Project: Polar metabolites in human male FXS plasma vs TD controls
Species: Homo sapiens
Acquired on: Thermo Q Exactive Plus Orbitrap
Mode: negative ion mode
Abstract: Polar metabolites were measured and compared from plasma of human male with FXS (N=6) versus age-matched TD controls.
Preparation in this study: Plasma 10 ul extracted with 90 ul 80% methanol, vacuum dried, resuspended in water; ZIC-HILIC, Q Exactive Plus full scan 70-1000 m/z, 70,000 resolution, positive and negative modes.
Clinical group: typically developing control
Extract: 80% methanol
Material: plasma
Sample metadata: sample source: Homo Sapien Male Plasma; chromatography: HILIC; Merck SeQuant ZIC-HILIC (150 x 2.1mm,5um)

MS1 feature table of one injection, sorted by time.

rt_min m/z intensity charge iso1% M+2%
4.98 92.032 9.7e4 - - -
4.98 195.905 9.5e4 - - -
4.98 79.029 9.0e4 - - -
4.98 180.077 8.6e4 - - -
4.98 180.041 7.6e4 - - -
4.98 121.059 7.4e4 - - -
4.98 193.090 7.1e4 - - -
5.01 420.109 2.2e5 1 21 -
5.01 190.061 7.4e4 - - -
5.03 90.026 7.4e5 - - -
5.03 177.041 2.0e5 - - -
5.03 210.931 1.4e5 - - -
5.03 287.077 1.2e5 - - -
5.05 148.014 1.6e5 - - -
5.05 258.044 1.6e5 - - -
5.05 105.018 9.1e4 - - -
5.05 411.090 7.7e4 1 16 -
5.08 96.976 5.8e5 - - -
5.08 91.039 2.1e5 - - -
5.08 123.901 1.1e5 - - -
5.08 172.991 1.0e5 - - -
5.08 248.150 9.1e4 1 11 -
5.08 293.891 1.0e5 - - -
5.10 170.996 5.6e5 - - -
5.10 174.954 4.5e5 - - -
5.10 350.004 3.5e5 1 18 12
5.10 155.946 2.9e5 - - -
5.10 284.078 1.6e5 1 8 -
5.10 268.997 1.2e5 - - -
5.10 89.017 1.2e5 - - -
5.10 208.976 1.2e5 - - -
5.10 427.981 9.8e4 1 25 16
5.10 166.050 9.6e4 - - -
5.10 139.039 9.0e4 - - -
5.10 311.902 8.8e4 - - -
5.10 168.049 7.5e4 - - -
5.10 157.013 7.0e4 - - -
5.11 292.892 5.5e5 - - -
5.11 370.869 1.0e5 - - -
5.11 294.888 7.2e4 - - -
